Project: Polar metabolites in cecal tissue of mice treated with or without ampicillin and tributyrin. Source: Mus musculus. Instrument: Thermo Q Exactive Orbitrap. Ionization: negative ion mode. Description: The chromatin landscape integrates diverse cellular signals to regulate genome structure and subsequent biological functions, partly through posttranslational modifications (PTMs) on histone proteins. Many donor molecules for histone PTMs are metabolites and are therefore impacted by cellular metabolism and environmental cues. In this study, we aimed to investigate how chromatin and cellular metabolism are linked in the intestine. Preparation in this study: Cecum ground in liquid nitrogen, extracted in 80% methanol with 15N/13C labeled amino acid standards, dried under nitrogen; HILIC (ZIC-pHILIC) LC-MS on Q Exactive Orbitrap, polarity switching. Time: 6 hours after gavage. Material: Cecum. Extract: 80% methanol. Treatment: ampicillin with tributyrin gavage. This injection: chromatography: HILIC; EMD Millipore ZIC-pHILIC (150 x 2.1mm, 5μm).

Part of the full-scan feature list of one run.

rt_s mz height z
542 602.313 1.5e5 -
542 505.099 1.5e5 -
542 456.181 7.8e4 1
544 111.009 4.6e5 -
544 57.034 3.6e5 -
544 130.023 2.8e5 -
544 136.020 1.0e5 -
544 252.088 7.9e4 -
544 349.058 6.0e4 -
544 607.131 2.5e5 1
546 142.998 1.4e5 -
546 175.025 8.8e4 -
546 479.302 6.9e4 1
547 130.051 3.2e5 -
547 221.030 1.4e5 -
547 60.978 1.3e5 -
547 215.067 7.4e4 -
547 103.999 7.4e4 -
547 163.040 6.2e4 -
548 577.121 6.1e4 -
549 147.045 2.2e5 -
549 169.098 1.9e5 -
549 149.045 1.7e5 -
549 144.030 1.6e5 -
549 100.004 1.0e5 -
549 123.902 9.5e4 -
549 218.067 8.2e4 -
549 137.104 7.5e4 -
549 338.088 7.5e4 -
549 187.109 6.3e4 -
550 560.266 7.6e4 1
551 117.019 5.9e5 1
551 116.072 2.0e5 -
551 173.095 1.9e5 -
551 170.021 1.6e5 -
551 133.052 1.5e5 -
551 61.009 1.4e5 -
551 131.036 1.4e5 -
551 175.062 8.4e4 -
551 93.009 8.0e4 -
551 177.078 6.7e4 -
552 563.162 5.9e5 1
552 537.263 6.3e4 2
553 144.103 5.0e5 -
553 128.010 3.5e5 -
553 142.999 1.6e5 -
555 162.077 3.2e5 -
555 188.093 2.3e5 -
555 72.991 1.8e5 -
555 202.108 7.6e4 -
555 158.119 7.6e4 -
555 392.120 7.2e4 -
555 178.072 6.3e4 -
555 248.114 6.1e4 -
557 111.009 3.9e5 1
557 66.010 1.2e5 -
557 195.051 8.9e4 -
557 131.036 8.3e4 -
557 535.182 5.8e4 1
561 236.114 1.3e5 1
561 61.008 1.2e5 -
561 190.108 1.0e5 -
561 142.051 9.8e4 -
563 131.036 7.7e4 -
563 148.007 6.4e4 -
565 281.099 5.4e5 1
565 61.008 1.1e5 -
565 131.084 7.8e4 -
565 136.101 6.7e4 -
565 514.673 3.8e5 2
565 525.666 1.3e5 2
565 495.224 6.7e4 1
566 112.052 3.0e5 -
566 114.936 9.1e4 -
566 61.972 7.1e4 -
567 513.666 2.8e5 2
567 797.358 6.9e4 1
567 516.183 6.6e4 1
567 711.321 6.3e4 1
567 739.353 6.0e4 1
568 107.037 1.5e5 -
568 184.098 6.7e4 -
569 491.267 1.6e5 1
570 61.008 1.2e5 -
570 62.004 9.9e4 -
570 130.041 6.0e4 -
570 501.666 4.0e5 2
572 297.621 6.9e4 -
572 358.045 6.4e4 -
572 552.269 1.9e5 2
572 575.773 1.7e5 1
572 500.658 1.2e5 2
574 104.044 1.5e5 -
574 60.977 1.2e5 -
574 61.972 1.1e5 -
574 383.047 7.4e4 -
574 514.283 1.9e5 1
576 297.614 1.8e5 -
576 91.030 1.0e5 -
576 131.036 7.0e4 -
576 150.067 6.5e4 -
576 595.131 3.0e5 1
576 575.271 2.8e5 1
576 616.224 1.4e5 1
576 715.331 7.6e4 1
576 499.650 7.0e4 2
578 632.198 6.9e4 -
578 600.297 6.8e4 1
579 330.069 3.1e5 -
579 268.070 1.9e5 -
580 557.137 1.5e5 1
580 478.162 1.5e5 1
580 803.236 1.3e5 1
580 543.140 1.1e5 1
580 467.087 1.0e5 1
580 488.152 9.6e4 -
580 573.111 6.3e4 1
582 598.151 1.4e5 -
583 102.020 1.4e5 -
583 62.004 1.1e5 -
583 61.008 1.1e5 -
583 253.119 1.0e5 -
583 487.650 2.3e5 1
585 63.993 3.1e5 -
585 266.089 1.6e5 -
585 66.010 1.1e5 -
585 130.041 8.1e4 -
585 157.052 7.0e4 -
585 173.046 6.2e4 -
585 616.292 1.9e5 1
585 481.208 1.4e5 1
585 486.642 1.1e5 -
589 577.121 1.6e5 1
590 62.985 1.8e5 -
590 253.031 1.6e5 -
590 196.029 1.5e5 -
590 121.052 1.3e5 -
590 91.030 1.2e5 -
590 131.036 1.2e5 -
590 122.036 1.1e5 -
590 130.041 9.2e4 -
590 350.120 7.7e4 -
590 136.101 7.1e4 -
590 175.062 6.1e4 -
592 128.035 3.0e5 -
592 190.072 2.7e5 -
592 126.905 2.5e5 -
592 66.010 1.5e5 -
592 124.052 9.9e4 -
592 131.084 7.1e4 -
592 108.020 7.0e4 -
592 285.040 6.7e4 -
592 134.072 6.1e4 -
593 489.104 6.8e4 -
594 146.966 2.5e5 -
594 273.073 6.3e4 -
595 492.079 1.6e5 1
595 446.116 1.6e5 1
595 473.634 6.5e4 2
596 209.067 3.4e5 -
596 429.083 1.8e5 -
596 237.008 7.3e4 -
598 163.061 2.3e5 1
598 61.008 1.1e5 -
598 62.004 1.1e5 -
600 181.051 2.3e5 -
600 283.078 2.2e5 -
602 285.094 2.1e5 -
604 205.978 1.6e5 -
604 288.041 1.1e5 -
604 117.019 7.4e4 -
604 194.997 6.4e4 -
606 83.025 5.7e5 -
606 289.037 3.6e5 -
606 84.009 1.8e5 -
606 96.970 1.3e5 -
606 84.991 1.2e5 -
606 88.969 1.0e5 -
606 114.024 6.6e4 -
607 88.997 5.4e5 -
607 277.073 1.7e5 -
607 74.025 1.2e5 -
607 60.977 9.8e4 -
609 91.031 1.1e5 -
609 320.116 9.8e4 -
609 123.902 9.2e4 -
610 461.208 1.1e5 -
610 625.298 8.6e4 2
610 484.174 5.8e4 1
611 222.098 2.5e5 -
611 88.915 1.9e5 -
611 61.008 9.8e4 -
611 165.040 6.8e4 -
612 648.301 1.9e5 2
613 130.051 2.4e5 -
613 116.035 1.5e5 -
613 88.970 1.5e5 -
613 68.014 1.4e5 -
613 89.133 1.4e5 -
613 258.079 7.7e4 -
